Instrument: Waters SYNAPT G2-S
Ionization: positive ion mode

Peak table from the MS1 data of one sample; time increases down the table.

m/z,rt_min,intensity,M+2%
669.3346,6.81,1.8e3,-
583.2836,6.81,1.7e3,-
694.3477,6.81,1.7e3,-
597.2987,6.81,1.5e3,-
147.0771,6.87,6.5e3,-
620.3100,6.87,6.3e3,-
631.8093,6.87,2.8e3,-
828.7393,6.87,2.7e3,-
682.3586,6.87,2.6e3,-
840.0736,6.87,2.6e3,-
844.4062,6.87,2.5e3,-
545.2782,6.87,2.1e3,-
620.8070,6.87,2.0e3,-
682.3317,6.87,1.6e3,-
760.3513,6.87,1.5e3,-
745.3368,6.87,1.4e3,-
604.2861,6.87,1.4e3,-
194.1173,6.87,1.3e3,-
525.9374,6.96,7.7e3,-
653.2807,6.96,4.8e3,-
540.2743,6.96,4.7e3,-
112.9561,6.96,4.5e3,-
616.3201,6.96,3.2e3,-
633.3156,6.96,3.1e3,-
627.3195,6.96,2.4e3,-
511.2622,6.96,2.3e3,-
643.2873,6.96,2.1e3,-
699.3470,6.96,2.1e3,-
801.3876,6.96,1.9e3,-
595.2949,6.96,1.9e3,-
585.2804,6.96,1.8e3,-
665.3149,6.96,1.8e3,-
827.3955,6.96,1.7e3,-
671.3309,6.96,1.7e3,-
630.5237,7.02,8.1e3,-
788.1527,7.02,7.9e3,-
631.3233,7.02,6.3e3,-
712.3543,7.02,6.0e3,-
533.7761,7.02,5.8e3,-
788.3985,7.02,5.1e3,-
596.3016,7.02,4.6e3,-
639.3095,7.02,2.6e3,-
663.3506,7.02,2.2e3,-
728.3416,7.02,2.1e3,-
563.2833,7.02,1.7e3,-
610.3118,7.02,1.7e3,-
805.3724,7.02,1.6e3,-
637.3050,7.08,4.4e3,-
717.3323,7.08,3.1e3,-
492.2780,7.08,3.1e3,-
661.3210,7.08,3.0e3,-
621.3081,7.08,2.7e3,-
592.3008,7.08,2.1e3,-
793.3916,7.08,2.0e3,-
567.2909,7.08,1.9e3,-
752.3575,7.08,1.7e3,-
645.3373,7.08,1.6e3,-
697.3517,7.17,3.8e3,-
681.2041,7.17,3.2e3,-
731.3565,7.17,3.1e3,-
673.3454,7.17,2.8e3,-
519.2640,7.17,2.7e3,-
783.3794,7.17,2.7e3,-
715.3354,7.17,2.4e3,-
837.3980,7.17,2.4e3,-
724.3651,7.17,1.9e3,-
763.3639,7.23,5.0e3,-
620.6578,7.23,4.2e3,-
663.3285,7.23,4.0e3,-
793.1723,7.23,3.8e3,-
716.3620,7.23,3.6e3,-
763.3814,7.23,3.4e3,-
783.6244,7.23,2.9e3,-
734.3455,7.23,2.6e3,-
848.4084,7.23,2.5e3,-
754.3650,7.23,2.4e3,-
619.6574,7.23,2.4e3,-
593.3004,7.23,2.2e3,-
773.3729,7.23,1.9e3,-
747.3751,7.23,1.9e3,-
809.1514,7.23,1.9e3,-
718.3692,7.23,1.7e3,-
793.3699,7.31,6.1e3,-
761.3615,7.31,2.0e3,-
735.3630,7.31,1.2e3,-
793.5750,7.37,5.3e3,-
793.7768,7.37,3.4e3,-
769.7463,7.37,2.3e3,-
791.3554,7.37,1.9e3,-
721.3681,7.37,1.7e3,-
792.9766,7.46,5.8e3,-
651.8040,7.46,3.1e3,-
690.3422,7.46,2.7e3,-
601.3021,7.46,2.6e3,-
133.0612,7.46,2.5e3,-
606.5697,7.52,9.6e3,-
693.0791,7.52,9.4e3,-
606.3170,7.52,8.9e3,-
629.8220,7.52,8.1e3,-
587.8476,7.52,3.7e3,-
736.3540,7.52,3.0e3,-
539.2820,7.52,2.9e3,-
639.3242,7.58,5.2e3,-
674.3268,7.58,5.0e3,-
707.3620,7.58,4.9e3,-
681.3247,7.58,3.5e3,-
552.2806,7.58,3.0e3,-
707.4996,7.67,8.6e3,-
707.6455,7.67,8.4e3,-
562.2963,7.67,7.1e3,-
619.5651,7.67,5.9e3,-
660.6812,7.67,5.7e3,-
676.4861,7.67,5.4e3,-
707.9305,7.67,5.1e3,-
694.3523,7.67,4.7e3,-
532.7731,7.67,3.6e3,-
689.3399,7.67,3.4e3,-
645.3189,7.67,3.4e3,-
612.3070,7.67,3.1e3,-
684.3257,7.67,2.5e3,-
843.4078,7.67,2.3e3,-
781.3685,7.67,2.3e3,-
824.4084,7.67,2.1e3,-
702.3534,7.73,3.2e3,-
684.3420,7.73,3.2e3,-
610.3106,7.73,3.1e3,-
654.3368,7.73,2.5e3,-
704.3488,7.73,2.4e3,-
678.3487,7.73,2.2e3,-
647.3276,7.73,2.2e3,-
765.3789,7.73,2.0e3,-
594.9310,7.82,9.1e3,-
547.1223,7.82,9.0e3,-
782.9015,7.82,8.5e3,-
722.8624,7.82,8.2e3,-
587.4282,7.82,7.9e3,-
681.0617,7.82,7.5e3,-
676.3402,7.82,7.1e3,-
779.3838,7.82,7.0e3,-
676.6349,7.82,6.0e3,-
686.6219,7.82,5.7e3,-
680.6174,7.82,5.4e3,-
618.8110,7.82,5.4e3,-
714.3439,7.82,5.2e3,-
703.3542,7.82,4.8e3,-
682.3392,7.82,4.3e3,-
656.3445,7.82,4.1e3,-
810.4079,7.82,4.0e3,-
701.3522,7.82,3.9e3,-
717.3500,7.82,3.8e3,-
745.3737,7.82,3.7e3,-
705.3535,7.82,3.6e3,-
783.8533,7.82,3.6e3,-
831.9164,7.82,3.1e3,-
811.2439,7.82,3.1e3,-
706.0742,7.82,2.8e3,-
777.3938,7.82,2.7e3,-
641.6561,7.82,2.3e3,-
573.2940,7.82,2.3e3,-
699.3508,7.88,7.4e3,-
801.3904,7.88,6.8e3,-
697.3491,7.88,5.7e3,-
715.3548,7.88,5.6e3,-
836.8985,7.88,4.6e3,-
676.3530,7.88,4.1e3,-
680.7584,7.88,3.9e3,-
582.2984,7.88,2.3e3,-
646.7656,7.97,8.7e3,-
646.4777,7.97,8.4e3,-
790.5699,7.97,7.0e3,-
681.3445,7.97,6.6e3,-
681.2027,7.97,6.0e3,-
593.3028,7.97,5.9e3,-
754.3905,7.97,5.7e3,-
848.4006,7.97,5.6e3,-
596.3043,7.97,3.2e3,-
807.3712,7.97,2.9e3,-
822.1183,7.97,2.5e3,-
737.3631,7.97,2.5e3,-
794.3831,7.97,2.5e3,-
849.3905,7.97,2.2e3,-
674.3494,7.97,2.2e3,-
653.3200,7.97,2.0e3,-
677.9171,8.03,8.2e3,-
113.9639,8.03,6.0e3,-
717.3626,8.03,5.0e3,-
713.3487,8.03,5.0e3,-
566.2964,8.03,4.7e3,-
719.3645,8.03,4.3e3,-
646.3289,8.03,3.5e3,-
673.3506,8.03,2.7e3,-
656.3095,8.03,2.5e3,-
726.3480,8.03,2.3e3,-
663.6329,8.03,1.6e3,-
683.0604,8.09,4.1e3,-
648.3222,8.17,7.5e3,-
683.3491,8.17,7.0e3,-
239.0882,8.17,4.1e3,-
133.0610,8.17,3.9e3,-
836.9074,8.17,3.4e3,-
827.4118,8.17,3.3e3,-
693.3336,8.17,2.7e3,-
659.3203,8.17,2.2e3,-
682.3265,8.17,2.1e3,-
752.3459,8.17,1.9e3,-
609.3122,8.24,7.1e3,-
714.3582,8.24,3.8e3,-
789.3714,8.24,2.9e3,-
672.3573,8.32,6.9e3,-
718.3685,8.32,6.8e3,-
636.8258,8.32,4.2e3,-
503.2486,8.32,4.0e3,-
631.3301,8.32,3.9e3,-
849.4268,8.32,3.7e3,-
799.3819,8.32,3.2e3,-
711.3377,8.32,3.1e3,-
690.3502,8.32,3.0e3,-
842.4375,8.32,2.8e3,-
820.4103,8.32,2.5e3,-
780.3642,8.32,2.4e3,-
552.2862,8.38,6.8e3,-
848.7718,8.38,3.1e3,-
700.3606,8.38,2.9e3,-
632.3301,8.38,2.8e3,-
635.3079,8.38,2.7e3,-
579.2876,8.38,2.4e3,-
692.3482,8.38,2.2e3,-
708.3627,8.47,4.1e3,-
545.2701,8.47,4.1e3,-
120.0811,8.47,3.3e3,-
716.3449,8.47,2.8e3,-
827.3978,8.47,2.6e3,-
804.3948,8.47,2.6e3,-
673.3304,8.47,2.1e3,-
626.3157,8.47,2.0e3,-
665.3284,8.53,3.9e3,-
795.3797,8.53,2.8e3,-
771.3591,8.53,2.4e3,-
729.3488,8.53,2.0e3,-
747.3672,8.59,7.7e3,-
784.3832,8.59,6.2e3,-
817.3848,8.59,3.0e3,-
624.3116,8.59,2.6e3,-
752.3579,8.59,2.5e3,-
807.3895,8.59,2.3e3,-
822.4018,8.59,2.2e3,-
639.3126,8.59,2.1e3,-
280.0957,8.59,1.9e3,-
785.3902,8.68,1.0e4,-
810.3906,8.68,2.6e3,-
829.3819,8.68,2.4e3,-
685.3398,8.68,2.4e3,-
589.2934,8.68,2.2e3,-
698.3304,8.68,2.1e3,-
663.3409,8.68,2.0e3,-
208.9435,8.68,1.6e3,-
635.8132,8.74,4.9e3,-
807.3696,8.74,4.6e3,-
847.4217,8.74,4.4e3,-
730.3659,8.74,4.0e3,-
130.9666,8.74,3.4e3,-
760.3645,8.74,3.1e3,-
761.3606,8.74,3.1e3,-
763.3901,8.74,3.0e3,-
776.3675,8.74,2.9e3,-
787.3753,8.74,2.9e3,-
714.3415,8.74,2.4e3,-
764.3736,8.74,2.4e3,-
803.3881,8.74,2.4e3,-
794.8964,8.74,1.6e3,-
556.2762,8.82,5.3e3,-
833.4031,8.82,5.3e3,-
726.3342,8.82,4.3e3,-
826.0692,8.82,3.4e3,-
640.3308,8.82,3.1e3,-
229.1406,8.82,2.9e3,-
728.3709,8.82,2.7e3,-
671.3318,8.82,2.6e3,-
629.3322,8.82,2.5e3,-
848.4137,8.82,2.2e3,-
710.3418,8.82,2.1e3,-
775.3949,8.82,2.1e3,-
191.9397,8.82,1.9e3,-
801.3624,8.82,1.9e3,-
845.4129,8.82,1.8e3,-
720.3521,8.88,5.6e3,-
794.3821,8.88,4.4e3,-
801.3836,8.88,3.7e3,-
736.3518,8.88,2.9e3,-
814.3948,8.88,2.9e3,-
827.7429,8.88,2.9e3,-
619.3187,8.88,2.6e3,-
623.3160,8.88,2.4e3,-
673.3536,8.97,7.6e3,-
638.9243,8.97,5.6e3,-
840.4015,8.97,5.5e3,-
818.3956,8.97,5.1e3,-
721.8564,8.97,4.7e3,-
832.4038,8.97,4.7e3,-
798.4039,8.97,3.5e3,-
751.3582,8.97,3.4e3,-
788.3965,8.97,3.1e3,-
532.2713,8.97,3.0e3,-
719.3578,8.97,3.0e3,-
749.3729,8.97,2.7e3,-
797.3693,8.97,2.5e3,-
758.3832,8.97,2.1e3,-
627.3191,8.97,2.0e3,-
709.3644,8.97,1.8e3,-
268.9098,8.97,1.7e3,-
759.3760,9.03,2.9e3,-
839.3970,9.03,2.8e3,-
532.4379,9.03,2.8e3,-
754.3508,9.03,2.7e3,-
815.3721,9.03,2.5e3,-
750.6095,9.03,2.3e3,-
750.3910,9.09,8.1e3,-
795.9030,9.09,6.0e3,-
750.7905,9.09,5.5e3,-
727.3530,9.09,3.7e3,-
716.3587,9.09,3.2e3,-
621.3180,9.09,2.8e3,-
708.3500,9.09,2.6e3,-
844.4116,9.09,2.4e3,-
301.0740,9.09,2.3e3,-
669.3584,9.09,1.7e3,-
139.9880,9.09,1.7e3,-
655.3202,9.18,4.5e3,-
624.3055,9.18,2.3e3,-
810.4050,9.24,4.2e3,-
735.3736,9.24,2.9e3,-
772.3628,9.24,2.7e3,-
646.3184,9.24,2.7e3,-
692.3374,9.24,2.6e3,-
816.3988,9.24,2.5e3,-
819.3940,9.24,2.4e3,-
753.3656,9.32,9.7e3,-
678.3296,9.32,3.0e3,-
583.2935,9.32,2.4e3,-
628.3234,9.32,2.1e3,-
761.3437,9.38,4.9e3,-
711.3611,9.38,4.5e3,-
783.3791,9.38,3.1e3,-
813.3926,9.38,2.6e3,-
714.3518,9.38,2.4e3,-
297.0575,9.47,5.1e3,-
832.4140,9.47,3.0e3,-
724.3665,9.53,5.7e3,-
833.4042,9.75,9.3e3,-
801.1416,9.75,8.3e3,-
765.0386,9.75,6.2e3,-
772.3726,9.84,7.1e3,-
732.3545,9.84,6.7e3,-
836.0823,9.90,9.6e3,-
806.3973,9.90,9.1e3,-
811.3929,10.05,9.7e3,-
805.3916,10.05,8.7e3,-
765.1375,10.05,6.9e3,-
847.3969,10.05,6.8e3,-
833.0087,10.12,7.8e3,-
822.4011,10.12,7.6e3,-
798.4223,10.27,7.9e3,-
827.1440,10.36,9.2e3,-
827.5349,10.36,7.9e3,-
825.4336,10.36,5.9e3,-
849.0659,10.42,6.8e3,-
848.1167,10.42,6.7e3,-
849.3628,10.42,6.4e3,-
830.4372,10.57,6.0e3,-
843.7115,10.57,5.3e3,-
825.2422,10.57,4.7e3,-
828.9301,10.57,4.6e3,-
763.6555,10.64,9.4e3,-
844.4457,10.64,6.4e3,-
826.1510,10.64,5.7e3,-
781.7371,10.64,5.1e3,-
834.4053,10.64,5.0e3,-
763.9051,10.64,4.4e3,-
845.2670,10.64,3.6e3,-
781.4102,10.72,9.6e3,-
781.1853,10.72,6.3e3,-
779.4125,10.72,5.6e3,-
847.0611,10.72,4.6e3,-
821.0037,10.79,7.7e3,-
831.1822,10.79,5.9e3,-
840.1913,10.79,5.7e3,-
793.0947,10.79,5.6e3,-
842.1564,10.79,5.1e3,-
833.7079,10.79,4.7e3,-
849.4402,10.79,4.4e3,-
814.9458,10.79,4.3e3,-
806.7130,10.79,3.5e3,-
813.9848,10.94,5.2e3,-
847.6006,11.02,6.4e3,-
821.1236,11.02,6.3e3,-
842.2571,11.02,6.0e3,-
830.4768,11.02,4.8e3,-
329.2286,11.02,4.5e3,-
838.0211,11.02,4.2e3,-
841.1206,11.02,3.9e3,-
